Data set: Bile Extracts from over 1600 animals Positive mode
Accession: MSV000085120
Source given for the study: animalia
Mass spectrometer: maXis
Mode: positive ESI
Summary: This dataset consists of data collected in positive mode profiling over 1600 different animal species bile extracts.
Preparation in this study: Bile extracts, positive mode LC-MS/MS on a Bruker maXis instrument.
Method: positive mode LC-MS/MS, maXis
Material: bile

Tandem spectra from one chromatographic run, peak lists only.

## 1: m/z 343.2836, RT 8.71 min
124.9970 12
184.0377 8
184.0711 100
185.0833 9
186.0742 6
233.0923 4
236.2525 5
244.2146 5
264.2115 5
264.2668 40
265.2726 13
301.1445 6
341.1872 5
341.2598 12

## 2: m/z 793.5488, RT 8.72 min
146.9807 88
184.0729 100
185.0741 11
542.4879 41
543.4886 16
591.5328 17
613.5130 31
614.5211 10
666.4855 43
667.4818 13
725.5571 32
726.5609 14
737.5014 21
738.5063 8

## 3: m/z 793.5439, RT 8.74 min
146.9809 85
184.0724 100
185.0778 14
542.4887 59
543.4908 17
591.5446 16
613.5143 37
614.5192 11
666.4815 52
667.4899 25
725.5499 42
726.5576 17
737.4963 24
738.4994 7

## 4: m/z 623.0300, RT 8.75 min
331.9607 17
351.9585 15
393.9458 18
393.9759 24
415.9672 17
455.9933 21
475.9924 28
477.9861 52
539.9476 23
540.0074 100
540.9811 12
541.0085 14
558.0139 27
623.0366 78

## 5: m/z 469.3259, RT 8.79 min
106.0673 6
170.9920 6
189.0144 14
329.1676 18
467.3682 11
467.5246 7
469.3299 100

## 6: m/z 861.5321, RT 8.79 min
146.9808 58
184.0711 20
469.3246 18
542.4874 82
543.4893 39
666.4785 100
667.4845 33
668.4639 17
725.4617 24
725.5514 89
726.5630 32
796.5908 21
797.5833 18
858.6049 16

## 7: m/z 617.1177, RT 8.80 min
216.9220 4
225.0427 3
299.0691 5
300.0448 3
301.0552 5
355.0499 3
357.0259 3
539.9911 3
614.4267 3
614.4866 4
614.5352 3
615.4217 6
615.5030 11
617.1184 100

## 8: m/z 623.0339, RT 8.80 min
331.9462 30
333.9459 19
393.9517 19
393.9754 20
413.9506 27
455.9818 27
457.9763 15
475.9937 27
477.9814 51
540.0014 96
558.0122 25
620.1321 36
621.1165 42
623.0273 100

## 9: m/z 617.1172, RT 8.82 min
171.0932 7
225.0351 5
226.0544 7
301.0580 6
357.0814 5
459.3526 5
539.9904 6
557.4423 5
614.3382 6
614.5115 11
615.3476 8
615.4889 21
615.5458 8
617.1202 100

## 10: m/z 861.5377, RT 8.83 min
146.9788 49
184.0739 32
413.2505 30
469.3246 54
542.4908 75
543.4822 36
666.4843 84
667.4796 29
668.4994 15
725.5524 100
726.5136 23
726.5650 35
727.5452 17
796.5862 24

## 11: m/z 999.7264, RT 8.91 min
146.9814 3
313.1777 60
314.1487 4
314.1826 10
315.1764 3
553.2821 6
553.3860 100
554.2827 2
554.3897 30
555.3967 12
666.4847 3
725.5591 9
726.5551 4
834.5997 3

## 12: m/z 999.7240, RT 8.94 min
146.9799 22
313.1771 61
542.4796 13
553.3933 100
554.3960 65
569.3888 19
666.4859 30
667.4845 14
725.5539 46
726.5564 39
796.5814 13
808.5929 17
995.5967 13
996.6187 30

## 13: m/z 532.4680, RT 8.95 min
104.9955 4
135.0069 3
200.9453 2
236.1699 2
361.2236 2
375.3078 2
401.3257 2
514.4253 3
529.4575 13
530.3521 2
530.4158 5
530.4587 14
530.5243 2
532.4719 100

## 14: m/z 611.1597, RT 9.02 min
200.9500 9
216.9268 2
270.9779 3
283.2258 3
283.2668 11
300.0653 4
331.2028 3
360.3026 3
441.3529 2
600.9332 2
608.5060 3
608.6181 2
609.4477 5
611.1625 100

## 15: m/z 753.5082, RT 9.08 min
146.9809 34
184.0732 100
218.9215 6
547.4777 10
569.4559 32
570.4667 10
612.4983 9
666.4726 9
693.4516 30
694.4440 27
725.5555 17
726.5297 8
750.5117 7
751.5315 8

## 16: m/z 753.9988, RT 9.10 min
146.9759 10
184.0731 100
226.9503 4
262.9536 5
270.9761 4
413.2504 5
542.4791 4
547.4557 6
569.4498 22
570.4621 7
666.4891 4
693.4407 17
694.4609 7
751.5489 7

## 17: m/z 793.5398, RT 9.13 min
146.9810 100
184.0716 97
216.9212 11
542.4810 65
543.4824 23
591.5212 15
613.5118 58
649.5162 24
666.4893 78
667.4495 32
725.5567 67
726.5194 24
726.5629 32
737.5098 32

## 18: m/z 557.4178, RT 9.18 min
158.9629 5
200.9498 4
216.9210 11
226.9508 9
315.1827 4
389.2070 7
389.2365 14
390.2356 4
431.2659 6
555.2723 4
555.3358 4
555.4341 7
555.4620 9
557.4218 100

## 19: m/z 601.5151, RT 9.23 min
158.1549 2
226.9593 3
378.3295 2
516.4534 2
527.4072 2
530.4434 2
533.3106 2
559.3557 2
563.3666 2
599.3251 3
599.3619 3
599.4524 9
599.4962 18
601.5137 100

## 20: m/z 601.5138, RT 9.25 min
135.0004 9
319.1560 3
319.1839 4
321.2445 3
529.4113 3
539.4352 3
541.5245 11
542.5283 4
563.3110 3
564.3757 3
599.3530 6
599.4208 4
599.4867 26
601.5142 100

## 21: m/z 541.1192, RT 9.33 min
134.9964 1
167.0561 1
200.9481 1
299.0598 1
300.0614 1
301.0580 1
302.0562 1
541.1190 100

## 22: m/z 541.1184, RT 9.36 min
135.0028 1
264.2653 2
299.0584 1
300.0620 1
301.0570 1
541.1184 100

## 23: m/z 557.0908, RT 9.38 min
158.9544 51
216.9213 93
218.9270 61
226.9536 100
277.1148 24
371.2454 24
554.4542 27
555.4055 45
555.4470 60

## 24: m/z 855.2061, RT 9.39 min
184.0700 11
226.9504 7
542.4890 6
557.3869 5
557.4429 6
560.4555 6
600.5175 7
613.5052 6
666.4178 5
667.5026 5
784.4990 5
796.5699 6
853.6754 6
855.2114 100

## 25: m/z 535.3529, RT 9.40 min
167.0516 2
236.2382 3
252.2652 12
264.2665 100
265.2653 4
282.2749 14
299.0542 7
301.0545 2
344.9722 2

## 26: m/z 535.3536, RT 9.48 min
134.9779 7
135.0026 22
149.0481 6
167.0540 25
200.9556 7
225.0141 6
236.2237 6
252.2411 9
252.2697 9
264.2672 100
282.2681 23
299.0645 18
344.9834 8
415.0338 6

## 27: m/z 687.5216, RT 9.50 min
134.9996 4
176.0687 4
184.0655 8
226.9578 5
347.2905 5
498.2408 4
560.4674 12
561.5107 11
685.1951 11
685.3855 8
685.4310 20
685.4993 11
685.5558 14
687.5196 100

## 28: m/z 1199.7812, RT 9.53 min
563.2305 2
677.3464 1
687.4910 1
808.5708 1
1197.7095 1
1197.7727 5
1197.8566 2
1199.7800 100

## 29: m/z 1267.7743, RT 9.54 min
527.0658 3
866.5714 3
1199.4794 3
1199.6058 7
1199.7815 100
1200.5205 5
1200.7889 55
1201.6143 4
1201.6805 7
1201.7843 29
1202.8003 6

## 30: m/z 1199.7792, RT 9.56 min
270.9865 4
725.5491 9
726.5543 5
749.5128 4
778.5346 6
802.4417 5
802.5096 6
808.5178 4
808.6106 4
809.6159 4
828.5750 5
1197.7410 12
1197.8468 4
1199.7815 100

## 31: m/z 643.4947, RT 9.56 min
154.9930 4
158.9622 6
226.9380 3
283.2615 4
311.2990 3
315.0119 4
587.5082 4
605.4348 4
640.5396 4
641.3453 3
641.4432 3
641.5499 39
643.4879 100

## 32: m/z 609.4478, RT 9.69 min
134.9989 3
200.9500 6
283.2604 15
284.2600 3
291.2238 4
341.2079 100
342.2162 18
343.2166 8
607.4659 2
609.4490 29

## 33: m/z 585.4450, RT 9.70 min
104.9969 4
135.0004 7
175.0667 6
226.9481 6
243.9459 8
244.9761 10
529.3557 5
529.3835 5
530.3772 4
583.4294 5
583.4625 8
583.5020 5
583.5521 5
585.4476 100

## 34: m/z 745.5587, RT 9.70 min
184.0723 6
200.9509 12
226.9478 4
270.9743 6
279.2597 4
291.2245 3
341.2079 13
609.4576 6
742.4044 4
742.4773 8
743.4727 14
743.5641 5
743.6432 7
745.5558 100

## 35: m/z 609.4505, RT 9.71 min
135.0024 6
200.9206 2
200.9521 8
270.9749 2
283.2605 14
284.2574 4
291.2208 9
292.2226 3
340.2008 5
341.2090 100
342.2145 15
343.1675 2
343.2206 3
609.4525 25

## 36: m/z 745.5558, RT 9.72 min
135.0006 8
200.9464 10
213.1222 5
226.9539 8
270.9721 10
341.2042 11
359.2614 6
609.4566 12
742.4368 8
742.4728 11
743.4423 13
743.4843 16
743.6238 7
745.5573 100

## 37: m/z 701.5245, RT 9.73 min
124.9988 2
158.9677 6
184.0711 86
185.0779 3
226.9493 16
244.9646 2
563.3817 3
645.3561 2
698.5721 3
698.6126 2
699.4700 2
699.5206 4
699.5922 4
701.5302 100

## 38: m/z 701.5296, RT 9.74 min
124.9994 2
158.9610 5
184.0723 62
185.0741 3
216.9224 2
226.9492 15
227.9566 2
362.9137 1
563.3921 2
698.5599 2
698.6041 2
699.4670 2
699.5879 5
701.5297 100

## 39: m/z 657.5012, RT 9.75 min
135.0012 5
190.9188 3
200.9535 2
216.9136 4
218.9244 2
270.9656 2
407.1325 2
600.4895 2
654.5412 5
655.3636 2
655.4129 5
655.5386 7
655.5649 9
657.5099 100

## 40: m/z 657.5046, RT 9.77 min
135.0018 4
158.9642 2
200.9544 2
216.9139 2
226.9044 1
226.9486 2
249.8346 1
283.2458 1
531.3648 2
571.3274 1
587.4728 1
655.3725 1
655.5538 5
657.5049 100

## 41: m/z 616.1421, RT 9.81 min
167.0537 7
239.0971 9
240.0942 5
241.0910 6
286.0068 5
287.0047 5
301.0576 7
356.0671 7
357.0666 10
358.0573 7
359.0586 6
613.4733 22
614.4816 12
616.1381 100

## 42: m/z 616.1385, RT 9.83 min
167.0522 4
239.0925 4
240.0947 5
241.0920 5
285.0084 4
287.0048 5
300.0585 4
301.0542 4
356.0682 4
357.0666 8
358.0676 7
613.4769 23
614.4822 11
616.1385 100

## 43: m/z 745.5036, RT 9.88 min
135.0006 12
158.9641 13
184.0759 14
200.9522 14
213.0568 6
226.9269 6
226.9513 19
270.9782 19
685.3236 6
685.4326 100
686.4357 54
687.4365 14
743.4673 12
743.5938 11

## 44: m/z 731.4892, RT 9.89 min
184.0726 11
685.4401 5
686.4388 60
687.3092 4
687.4375 100
688.4474 23
689.4460 4

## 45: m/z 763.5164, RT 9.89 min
101.0667 38
102.0983 12
102.1258 52
120.9596 10
164.0046 17
184.0701 100
216.9262 8
226.9498 20
621.4651 15
622.4849 9
626.5226 7
759.5660 20
760.5775 19
761.5817 13

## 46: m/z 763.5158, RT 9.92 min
100.1085 9
101.0681 41
102.0929 11
102.1258 56
120.9622 13
164.0057 24
184.0706 100
216.9209 10
226.9492 21
313.2679 9
621.4839 19
759.5739 10
760.5822 17
761.5895 8

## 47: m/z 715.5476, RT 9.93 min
135.0029 3
158.9653 5
226.9497 3
265.1793 3
305.2037 3
577.3948 3
585.4745 2
588.5029 6
589.5427 3
712.6302 4
713.5176 2
713.5837 4
713.6419 7
715.5414 100

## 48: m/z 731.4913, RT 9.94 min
158.9656 5
184.0413 4
184.0730 21
226.9481 4
551.3334 4
685.4442 7
686.3026 5
686.4382 70
687.2125 3
687.4407 100
688.4440 24
727.4956 4
729.5969 5
729.6422 5

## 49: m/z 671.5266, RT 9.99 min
135.0000 5
206.9006 2
216.9234 2
226.9552 2
260.9445 3
262.9432 2
270.9639 2
270.9846 3
311.3022 3
668.5812 2
669.4088 3
669.4916 3
669.5699 5
671.5234 100

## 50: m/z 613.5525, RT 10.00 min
135.0028 12
167.0541 14
222.0816 6
239.0918 20
270.9828 8
283.2617 19
285.0049 18
299.0544 15
301.0592 7
355.0706 17
356.0673 12
357.0739 9
611.5436 8
613.5535 100

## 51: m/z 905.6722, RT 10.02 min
146.9797 12
158.9646 7
216.9260 9
218.9189 7
226.9497 19
270.9739 7
311.2913 6
362.9277 7
430.9135 8
651.5338 6
685.4269 8
778.5322 7
782.5830 7
905.6760 100

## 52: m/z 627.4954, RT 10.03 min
135.0023 6
158.9622 11
216.8889 3
216.9252 15
218.9234 7
226.9445 14
270.2552 4
298.2857 3
301.0626 3
301.1388 6
624.5261 4
625.4955 3
625.5462 4
627.4994 100

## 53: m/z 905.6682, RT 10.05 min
146.9803 22
216.9174 13
226.9531 29
270.9770 6
294.9351 7
362.9097 12
430.8918 8
599.4910 6
652.5255 6
725.5541 6
776.5168 5
834.5728 6
835.6024 5
905.6718 100

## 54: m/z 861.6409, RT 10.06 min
146.9841 9
158.9648 5
216.9217 6
226.9494 11
236.0226 3
270.9772 5
614.5397 3
666.4700 6
667.4618 3
725.5533 5
726.5294 4
796.5715 6
802.5083 5
861.6423 100

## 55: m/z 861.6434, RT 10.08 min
146.9806 7
158.9610 4
198.1137 4
216.9217 3
226.9499 12
250.0481 4
270.9754 4
315.0007 4
542.4867 5
666.4807 5
725.5516 7
726.5648 4
803.5148 3
861.6418 100

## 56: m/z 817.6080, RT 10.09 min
134.9994 8
146.9787 7
153.1392 6
158.9645 3
184.0703 23
200.9555 3
211.1263 2
216.9253 6
226.9393 8
270.9772 12
381.1701 2
685.4071 3
815.6134 3
817.6113 100

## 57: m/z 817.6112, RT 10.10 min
134.9999 7
146.9802 4
184.0716 11
216.8953 5
216.9271 10
226.9506 12
270.9789 8
311.3022 2
569.4337 5
752.4928 3
813.6608 2
814.6402 3
815.5471 2
817.6163 100

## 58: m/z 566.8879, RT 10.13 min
134.9665 6
158.9618 70
226.8851 11
226.9516 100
294.9526 6

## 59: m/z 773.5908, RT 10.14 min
158.9553 4
174.9547 3
184.0146 4
184.0722 41
185.0775 4
200.9544 3
226.9487 18
241.0706 2
294.9322 2
362.9282 4
770.6398 3
771.5909 2
771.6648 4
773.5892 100

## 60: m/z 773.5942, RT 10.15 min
134.9984 2
158.9628 2
184.0733 13
185.0698 1
200.9198 1
200.9568 2
226.9500 12
227.9609 2
327.0000 1
719.4450 2
770.7002 1
771.6144 2
771.6632 2
773.5927 100

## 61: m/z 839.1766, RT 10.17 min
146.9823 13
158.9647 4
184.0690 15
216.9278 4
226.9483 37
270.9733 6
356.0785 5
362.9205 13
429.1019 4
430.9008 9
573.4748 7
652.5424 8
835.6153 5
839.1801 100

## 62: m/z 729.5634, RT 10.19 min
135.0000 2
184.0737 10
216.9215 2
226.9498 2
542.4855 2
543.4201 2
543.4933 3
685.4333 18
686.4391 11
687.4448 2
688.4550 2
727.5612 2
727.6201 3
729.5629 100

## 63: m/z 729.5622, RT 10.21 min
184.0722 5
226.9525 1
542.4859 1
543.4821 1
667.4733 1
685.4334 11
686.3455 2
686.3840 2
686.4383 6
687.4500 2
726.6166 1
727.5323 1
727.5985 2
729.5609 100

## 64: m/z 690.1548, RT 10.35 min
167.0544 5
225.0387 5
226.9515 6
239.0913 5
357.0641 4
359.0301 6
360.0238 6
361.0226 12
363.0253 4
432.0845 5
686.4375 4
686.5357 7
687.5386 8
690.1562 100

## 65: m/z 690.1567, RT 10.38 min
226.0438 4
226.9484 8
239.0985 6
240.0927 5
241.0949 4
301.0605 4
357.0618 4
359.0331 6
360.0240 5
361.0235 12
362.0232 8
431.0844 4
686.5309 6
690.1583 100

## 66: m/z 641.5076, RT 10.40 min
135.0033 1
226.9514 1
283.2610 13
284.2155 1
284.2587 3
311.2919 17
312.2977 3
515.3702 2
638.5484 1
638.6074 2
639.5300 1
639.5668 2
639.6102 1
641.5094 100

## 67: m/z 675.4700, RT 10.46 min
132.9841 5
135.0016 18
181.0746 5
184.0827 5
193.1164 5
200.9538 19
216.9231 6
226.9384 5
270.9753 30
549.3293 5
672.5998 6
673.5251 6
673.5749 13
675.4658 100

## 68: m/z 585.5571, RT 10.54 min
134.9999 35
158.9627 33
175.0383 9
176.0322 9
176.0629 33
226.9565 14
243.9688 7
244.9766 10
254.8777 7
264.9041 9
302.1396 7
311.0068 8
315.0078 7
585.5604 100

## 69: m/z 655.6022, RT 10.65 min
135.0019 7
158.9648 3
203.0510 2
244.9619 2
270.9831 4
283.1126 2
312.2965 2
315.0037 3
384.8576 2
585.4633 2
587.4789 2
653.5077 5
653.5690 7
655.5984 100

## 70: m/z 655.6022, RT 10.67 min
135.0014 5
158.9506 2
244.9851 2
270.9824 2
314.9884 1
315.0058 2
652.5681 3
653.4553 2
653.5687 7
655.6010 100

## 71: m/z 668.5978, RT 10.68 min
135.0031 5
141.1297 4
158.9644 13
202.9860 5
226.9558 9
270.9729 5
283.2564 6
309.2883 5
311.2164 4
311.2944 50
312.2979 13
666.6251 4
666.6476 5
668.5983 100

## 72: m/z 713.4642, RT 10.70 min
159.1208 5
193.0813 5
226.9430 6
227.9561 5
270.9782 5
357.1850 7
642.5580 18
642.5894 20
643.5626 9
711.3560 5
711.4539 8
711.5608 10
711.6318 6
713.4693 100

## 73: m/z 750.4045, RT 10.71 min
134.9995 7
226.9462 14
270.9771 18
547.4804 7
616.4614 7
616.5475 20
617.5702 11
709.3790 100
710.3919 43
711.3773 61
712.3774 22
713.4154 6
713.4509 6
713.5082 7

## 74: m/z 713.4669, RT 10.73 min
134.9933 4
200.9283 4
270.9727 5
371.8952 3
626.6272 3
628.3673 4
642.5821 9
643.5198 4
643.5817 11
655.5501 4
695.5969 6
711.4310 4
711.6361 10
713.4625 100

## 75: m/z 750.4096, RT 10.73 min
135.0042 12
146.9778 12
184.0826 7
270.9796 18
311.2708 10
616.5593 32
617.5632 7
709.3758 100
710.2935 7
710.3666 52
711.2532 6
711.3716 80
712.3648 26
713.4663 11

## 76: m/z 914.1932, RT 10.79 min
134.9989 10
146.9847 18
158.9585 13
226.9522 22
243.9399 9
294.9365 11
595.4558 9
719.4235 10
719.4696 11
720.4683 9
778.5302 26
779.4569 11
779.5431 13
914.1927 100

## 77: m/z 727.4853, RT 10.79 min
184.0677 17
216.9258 8
542.4185 8
542.4905 11
543.5037 9
666.4892 10
685.3969 14
685.4437 30
686.4456 19
725.4634 27
725.5356 11
725.6495 31
725.7434 8
727.4839 100

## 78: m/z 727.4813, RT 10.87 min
134.9855 2
146.9632 2
184.0721 3
542.4898 2
543.4676 2
543.5014 2
666.4818 2
667.4805 2
685.3771 2
685.4357 9
686.4244 4
725.4672 4
725.6362 4
727.4833 100

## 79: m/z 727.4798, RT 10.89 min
542.4803 3
543.4924 3
666.4918 2
667.4314 2
667.4924 1
685.4321 8
686.4072 1
686.4484 2
694.6047 1
725.3303 1
725.4542 3
725.5740 1
725.6237 4
727.4824 100

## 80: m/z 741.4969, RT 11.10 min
135.0009 7
146.9777 7
187.0007 5
200.9313 7
200.9597 6
226.9561 11
270.9730 7
599.5066 6
674.3285 6
737.5919 5
738.8163 6
739.4777 11
739.6539 12
741.4991 100

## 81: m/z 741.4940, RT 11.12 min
135.0040 14
168.0521 6
200.9491 20
226.9403 10
270.9658 9
299.0634 8
361.0207 8
674.2763 7
737.6194 7
739.4559 11
739.4977 13
739.5776 7
739.6613 15
741.5013 100

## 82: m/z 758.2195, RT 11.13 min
149.0454 16
167.0574 41
184.0722 100
225.0447 26
239.0939 51
281.0520 14
299.0618 71
300.0572 22
301.0636 12
355.0714 23
359.0297 38
360.0245 12
361.0248 17
429.0929 18

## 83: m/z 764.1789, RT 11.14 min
167.0548 16
184.0707 32
226.9530 12
239.0963 10
299.0574 14
300.0542 16
301.0204 11
301.0523 11
357.0709 14
359.0252 18
360.0250 14
361.0289 12
727.4825 14
764.1793 100

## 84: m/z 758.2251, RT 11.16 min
167.0540 49
184.0738 74
225.0451 34
239.0957 63
240.0984 15
299.0628 100
300.0652 33
301.0604 16
344.9779 14
355.0678 32
359.0275 56
360.0337 22
415.0391 29
429.0931 16

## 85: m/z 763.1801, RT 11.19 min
167.0549 21
184.0707 28
225.0338 7
226.9505 7
239.0921 11
299.0625 34
300.0542 13
301.0562 14
355.0667 7
356.0635 7
359.0258 17
360.0285 9
416.0302 5
763.1810 100

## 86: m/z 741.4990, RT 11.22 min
135.0031 5
176.0653 3
200.9524 6
226.9493 5
270.9732 4
299.0485 3
313.2351 3
461.2124 3
711.7323 3
738.4616 3
738.6018 4
739.4506 3
739.6366 5
741.4977 100

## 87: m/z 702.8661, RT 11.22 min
158.9641 31
160.9668 4
162.0450 5
184.0718 44
185.0730 4
204.0594 4
226.8956 6
226.9489 100
227.9410 5
228.9580 4
294.9362 7
298.0329 4
362.9222 6
699.6333 5

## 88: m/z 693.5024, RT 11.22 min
135.0020 15
158.9684 9
216.8833 9
216.9215 24
217.0834 7
226.9538 37
270.9842 8
288.9994 7
311.2965 12
525.3045 58
526.2476 8
526.2806 9
526.3207 10
693.4969 100

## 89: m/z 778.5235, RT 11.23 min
146.9819 51
184.0728 100
185.0753 6
226.9477 16
237.2233 6
270.9680 7
573.4769 10
575.4920 6
595.4559 21
596.4630 15
597.4732 6
719.4617 12
723.4998 9
741.5090 13

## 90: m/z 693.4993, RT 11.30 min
134.9935 6
158.9625 8
216.9235 13
226.9498 24
270.9851 4
286.9757 5
311.2827 4
315.0014 4
413.2686 8
525.3059 37
526.3165 10
527.3259 4
693.4984 100

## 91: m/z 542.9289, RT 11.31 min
102.0979 5
135.0008 100
136.0034 8
158.9632 6
198.9904 6
200.9447 10
202.9950 6
204.0589 7
205.0521 5
226.9413 6
256.2672 5
270.9758 24
272.9888 7
288.9957 5
